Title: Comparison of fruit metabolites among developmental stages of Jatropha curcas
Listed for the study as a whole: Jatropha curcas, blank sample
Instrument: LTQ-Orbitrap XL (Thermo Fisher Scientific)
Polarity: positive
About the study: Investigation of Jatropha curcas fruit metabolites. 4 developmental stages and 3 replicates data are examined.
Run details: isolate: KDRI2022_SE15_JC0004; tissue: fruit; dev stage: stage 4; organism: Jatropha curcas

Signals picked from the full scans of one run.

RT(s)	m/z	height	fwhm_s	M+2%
10	412.454	4.6e4	10	-
21	134.987	3.6e5	219	-
23	415.699	7.6e4	9	-
27	158.000	5.5e4	11	-
33	102.013	3.5e5	13	-
35	158.000	6.2e4	25	-
40	116.976	8.0e4	184	-
50	102.013	3.5e5	29	-
54	173.030	4.1e5	54	-
60	416.702	6.7e4	8	-
65	235.175	6.3e4	54	-
67	158.000	6.9e4	23	-
71	176.013	1.9e5	8	-
83	158.000	5.8e4	21	-
87	415.449	5.6e4	16	-
88	102.013	3.8e5	27	-
98	102.013	3.4e5	10	-
108	102.013	3.5e5	8	-
110	235.176	6.7e4	13	-
110	235.185	6.7e4	88	-
117	132.004	4.9e5	12	-
123	235.175	6.4e4	66	-
131	102.013	2.9e5	14	-
131	819.917	4.5e4	29	-
143	558.585	4.9e4	119	-
145	102.013	2.4e5	10	-
149	178.037	6.8e4	84	-
159	102.013	2.4e5	35	-
169	235.174	5.7e4	29	-
171	103.112	3.7e5	55	-
174	834.407	7.1e4	68	-
180	240.180	4.3e4	167	-
182	1148.760	1.2e5	115	-
186	134.063	8.3e4	191	-
186	235.176	5.8e4	15	-
188	196.154	5.8e4	141	-
189	182.985	1.7e5	118	-
191	235.186	7.9e4	101	-
191	235.175	7.5e4	44	-
193	412.202	5.1e4	14	-
197	103.112	4.7e5	12	-
203	130.008	4.3e5	8	-
207	102.013	1.7e5	77	-
213	130.008	4.2e5	13	-
217	235.175	6.6e4	41	-
219	284.266	6.8e4	166	-
222	119.107	6.4e4	92	-
226	132.004	2.5e5	40	-
230	130.008	4.2e5	33	-
232	255.232	8.2e4	160	-
236	553.595	6.0e4	19	-
240	412.202	7.2e4	33	-
240	415.699	4.7e4	15	-
242	134.987	3.4e5	38	-
242	223.058	8.4e4	63	-
242	300.289	4.8e4	29	-
244	131.052	7.8e4	142	-
244	235.185	7.5e4	15	-
247	551.853	1.1e5	72	-
249	204.027	1.7e5	92	-
249	176.032	1.5e5	77	-
255	130.008	3.4e5	15	-
255	195.063	8.3e4	61	-
255	208.191	7.4e4	140	-
257	235.186	6.9e4	33	-
257	137.132	4.5e4	82	-
257	181.011	4.4e4	71	-
263	436.342	2.0e5	196	-
264	610.211	4.4e4	34	-
264	558.919	4.4e4	47	-
266	553.261	6.7e4	90	-
266	102.092	5.0e4	19	-
266	1080.552	4.4e4	21	-
270	328.321	1.2e5	150	-
274	122.126	1.5e5	104	-
274	104.115	6.1e4	84	-
276	110.009	2.1e5	7	-
277	153.032	2.0e5	5	-
277	128.019	1.8e5	5	-
277	146.165	1.2e5	16	-
279	548.604	3.2e5	12	-
281	171.067	4.7e5	5	-
281	562.839	3.0e5	16	-
281	255.939	6.3e4	8	-
281	549.271	5.8e4	7	-
281	586.264	5.7e4	11	-
281	154.014	5.7e4	7	-
283	152.033	1.8e5	6	-
283	563.340	8.9e4	12	-
283	194.147	7.5e4	25	-
283	161.030	5.7e4	30	-
283	217.989	5.5e4	8	-
286	253.984	1.1e5	15	-
286	103.051	1.0e5	15	-
286	381.961	5.5e4	13	-
286	120.013	5.1e4	20	-
287	110.007	3.0e5	10	-
287	432.436	1.7e5	13	-
287	280.980	1.5e5	18	-
287	545.919	1.4e5	12	-
287	417.941	1.4e5	13	-
287	170.070	1.2e5	20	-
287	167.067	1.2e5	23	-
287	339.469	1.1e5	18	-
287	252.985	1.1e5	15	-
287	170.063	1.1e5	18	-
287	281.978	9.9e4	16	-
287	266.982	8.5e4	18	-
287	347.974	7.9e4	15	-
287	267.981	7.4e4	15	-
287	639.886	6.5e4	10	-
287	347.476	6.4e4	15	-
287	394.960	5.1e4	6	-
289	139.528	2.6e5	20	-
289	228.109	2.5e5	23	-
289	122.532	2.0e5	15	-
289	223.984	1.5e5	15	-
289	112.068	9.6e4	26	-
289	281.480	9.6e4	16	-
289	269.995	9.4e4	16	-
289	296.943	9.2e4	18	-
289	584.892	7.2e4	15	-
289	526.902	6.9e4	10	-
289	381.464	6.3e4	16	-
289	638.885	6.1e4	13	-
289	582.395	5.5e4	15	-
289	581.895	4.5e4	12	-
289	629.909	4.5e4	9	-
290	130.522	4.1e5	21	-
290	303.078	3.8e5	16	-
290	269.949	3.3e5	16	-
290	188.077	3.2e5	20	-
290	114.988	3.0e5	18	-
290	383.930	2.7e5	16	-
290	339.968	2.2e5	18	-
290	442.987	2.0e5	15	-
290	286.959	1.6e5	16	-
290	444.984	1.5e5	12	-
290	183.964	1.5e5	18	-
290	468.915	1.4e5	15	-
290	287.045	1.3e5	16	-
290	134.045	1.2e5	16	-
290	165.051	1.2e5	16	-
290	531.421	1.0e5	10	-
290	547.917	1.0e5	15	-
290	284.027	9.9e4	16	-
290	470.912	9.8e4	15	-
290	474.430	9.7e4	12	-
290	475.930	9.4e4	15	-
290	271.947	8.8e4	18	-
290	124.025	8.3e4	18	-
290	224.985	8.3e4	15	-
290	151.023	8.1e4	13	-
290	525.906	7.9e4	12	-
290	469.916	7.9e4	15	-
290	538.937	6.6e4	9	-
290	401.941	6.5e4	15	-
290	240.953	6.1e4	16	-
290	582.251	6.0e4	10	-
290	151.022	6.0e4	18	-
290	140.028	6.0e4	26	-
290	106.004	5.8e4	11	-
290	490.611	5.6e4	10	-
290	288.957	5.6e4	16	-
290	188.725	5.4e4	18	-
290	245.995	5.3e4	13	-
290	544.923	5.3e4	10	-
290	453.948	5.3e4	15	-
290	188.736	5.1e4	25	-
290	134.996	4.9e4	13	-
290	489.428	4.9e4	10	-
290	355.981	4.8e4	9	-
290	208.082	4.6e4	20	-
290	517.423	4.5e4	12	-
290	452.951	4.5e4	15	-
292	197.041	5.2e5	18	13
292	147.051	4.8e5	20	15
292	496.910	3.3e5	15	-
292	261.031	3.2e5	16	24
292	132.999	3.2e5	16	-
292	410.924	2.6e5	18	-
292	329.006	2.3e5	16	-
292	216.072	2.1e5	15	-
292	211.093	1.9e5	18	-
292	119.014	1.8e5	21	-
292	175.046	1.7e5	21	-
292	184.960	1.6e5	16	-
292	412.921	1.6e5	16	-
292	411.925	1.5e5	12	-
292	474.931	1.4e5	12	-
292	431.437	1.3e5	12	-
292	582.895	1.3e5	15	-
292	338.968	1.2e5	15	-
292	443.987	1.2e5	15	-
292	131.521	1.1e5	23	-
292	532.920	1.1e5	15	-
292	499.908	1.1e5	13	-
292	418.939	1.0e5	15	-
292	382.462	9.5e4	15	-
292	476.429	9.1e4	15	-
292	367.466	8.8e4	13	-
292	524.905	8.5e4	15	-
292	451.951	8.5e4	15	-
292	461.432	8.5e4	13	-
292	367.964	8.3e4	13	-
292	396.962	8.0e4	15	-
292	126.040	7.7e4	16	-
292	174.025	7.4e4	18	-
292	289.985	7.2e4	16	-
292	357.001	7.1e4	16	-
292	380.963	6.9e4	15	-
292	577.238	6.9e4	15	-
292	302.058	6.3e4	18	-
292	401.281	6.2e4	12	-
292	610.890	5.9e4	15	-
292	460.933	5.5e4	15	-
292	113.532	5.4e4	22	-
292	477.269	5.3e4	9	-
292	249.046	5.2e4	25	-
292	491.277	5.1e4	7	-
292	225.980	5.0e4	15	-
292	188.715	4.7e4	17	-
292	188.719	4.5e4	23	-
292	433.936	4.4e4	15	-
293	384.927	2.9e5	16	23
293	218.984	2.5e5	18	39
293	227.985	2.1e5	16	-
293	123.041	1.9e5	15	-
293	498.907	1.9e5	16	-
293	395.961	1.5e5	16	-
293	146.030	1.2e5	13	-
293	288.042	1.1e5	12	-
293	143.051	1.1e5	25	-
293	305.076	1.1e5	16	-
293	366.965	9.7e4	15	-
293	188.083	9.5e4	26	-
293	263.934	8.6e4	15	-
293	122.537	8.3e4	16	-
293	346.976	8.1e4	13	-
293	331.004	7.8e4	16	-
293	199.249	7.8e4	20	-
293	285.024	7.4e4	18	-
293	554.901	7.4e4	13	-
293	517.924	7.0e4	10	-
293	265.931	6.5e4	14	-
293	575.913	6.4e4	12	-
293	698.874	6.2e4	9	-
293	253.485	5.7e4	16	-
293	195.621	5.6e4	27	-
293	471.913	5.4e4	12	-
293	633.403	5.2e4	13	-
293	545.418	5.2e4	12	-
293	585.894	5.0e4	15	-
293	304.960	4.9e4	14	-
293	188.742	4.9e4	18	-
293	188.733	4.9e4	23	-
293	188.722	4.9e4	20	-
294	125.987	3.6e5	21	-
294	270.946	3.3e5	16	-
294	157.015	3.0e5	20	-
294	283.027	2.9e5	16	-
294	170.047	2.4e5	16	-
294	269.011	1.9e5	16	-
294	497.910	1.9e5	16	-
294	417.440	1.2e5	15	-
294	140.526	1.0e5	9	-
294	400.940	1.0e5	16	-
294	418.439	9.6e4	15	-
294	330.007	9.1e4	16	-
294	402.937	7.3e4	18	-
294	537.937	7.2e4	12	-
294	518.923	6.9e4	15	-
294	290.486	6.5e4	12	-
294	109.522	5.9e4	12	-
294	446.935	5.9e4	10	-
294	248.157	5.8e4	27	-
294	267.483	5.6e4	18	-
294	555.901	5.5e4	10	-
294	287.960	5.3e4	16	-
294	188.730	5.2e4	18	-
294	170.060	4.7e4	18	-
294	188.739	4.6e4	18	-
294	231.035	4.6e4	23	-
294	154.030	4.5e4	20	-
294	188.712	4.4e4	23	-
296	295.969	5.3e5	14	16
296	105.004	3.6e5	20	-
296	167.013	2.4e5	14	-
296	239.967	2.3e5	11	-
296	110.013	1.6e5	17	-
296	151.043	1.5e5	15	-
296	272.953	1.3e5	14	-
296	532.420	1.2e5	15	-
296	110.004	1.0e5	21	-
296	182.956	9.7e4	17	-
296	397.958	8.9e4	15	-
296	304.079	8.7e4	18	-
296	454.909	7.9e4	13	-
296	290.984	7.4e4	18	-
296	299.902	7.0e4	15	-
296	223.995	6.7e4	8	-
296	213.916	6.5e4	15	-
296	110.509	6.3e4	21	-
296	273.974	5.9e4	12	-
296	368.923	5.9e4	15	-
296	413.922	5.7e4	16	-
296	413.883	5.5e4	12	-
296	282.479	5.5e4	13	-
296	188.727	5.4e4	25	-
296	121.967	5.1e4	11	-
296	151.051	5.0e4	6	-
296	577.183	5.0e4	8	-
296	184.954	4.8e4	15	-
297	102.034	1.2e5	20	-
297	315.000	1.2e5	15	-
297	201.020	5.7e4	10	-
297	340.928	5.5e4	18	-
299	215.994	2.5e5	11	26
299	151.032	2.1e5	18	-
299	255.939	5.3e4	8	-
302	562.337	3.8e5	15	-
302	411.954	5.5e4	38	-
302	243.989	5.1e4	26	-
302	282.022	4.9e4	27	-
302	154.014	4.8e4	9	-
302	558.254	4.7e4	7	-
304	411.454	3.8e5	12	-
304	411.204	3.2e5	17	-
304	149.953	2.0e5	16	-
306	190.980	1.3e5	17	-
306	218.061	8.4e4	20	-
306	237.187	6.0e4	25	-
306	194.975	5.3e4	17	-
306	235.175	4.4e4	18	-
308	147.113	3.3e5	7	-
308	1146.755	1.6e5	20	22
308	182.985	1.3e5	20	-
308	151.950	8.5e4	19	-
308	192.976	6.9e4	25	-
308	153.949	6.3e4	16	-
308	235.185	5.8e4	25	-
308	666.245	4.4e4	11	-
310	171.149	4.2e5	23	-
310	283.263	2.3e5	20	-
310	141.959	1.6e5	17	-
310	436.342	1.5e5	18	-
310	130.086	1.3e5	6	-
310	328.321	1.2e5	18	-
310	132.004	1.2e5	17	-
310	551.352	1.0e5	15	-
310	201.008	9.7e4	19	-
310	1118.724	8.9e4	16	27
310	255.232	6.9e4	19	-
310	134.064	6.7e4	22	-
310	175.090	6.1e4	25	-
310	199.181	6.0e4	20	-
310	131.052	6.0e4	19	-
310	179.013	5.9e4	15	-
310	257.124	5.4e4	11	-
310	284.019	5.4e4	20	-
310	382.029	5.3e4	23	-
310	150.058	4.8e4	19	-
310	267.268	4.6e4	17	-
310	415.451	4.6e4	13	-
310	297.058	4.5e4	25	-
310	199.030	4.4e4	17	-
310	162.071	4.4e4	17	-
311	177.034	2.9e5	20	-
311	818.413	2.0e5	19	-
311	1101.697	1.9e5	19	28
311	115.087	1.8e5	6	-
311	163.133	8.5e4	20	-
311	166.036	7.7e4	17	-
311	204.027	7.4e4	13	-
311	143.040	7.3e4	15	-
311	119.107	6.9e4	17	-
311	176.032	6.2e4	15	-
311	208.191	5.9e4	22	-
311	834.407	5.5e4	17	-
311	249.206	5.4e4	15	-
311	120.024	5.1e4	22	-
311	173.030	4.6e4	17	-
313	540.612	2.7e5	15	-
313	116.071	2.2e5	11	-
313	130.086	2.1e5	8	-
313	391.284	2.1e5	19	-
313	134.987	1.2e5	20	-
313	309.166	1.0e5	10	-
313	1123.679	7.4e4	13	-
313	294.264	6.3e4	22	-
313	145.050	5.6e4	24	-
313	145.068	5.6e4	20	-
313	545.944	5.3e4	15	-
313	236.178	4.9e4	29	-
315	341.003	4.1e5	8	-
315	221.024	3.0e5	9	-
315	130.008	1.8e5	15	-
315	178.977	9.0e4	9	-
315	262.050	5.8e4	9	-
315	220.003	4.9e4	8	-
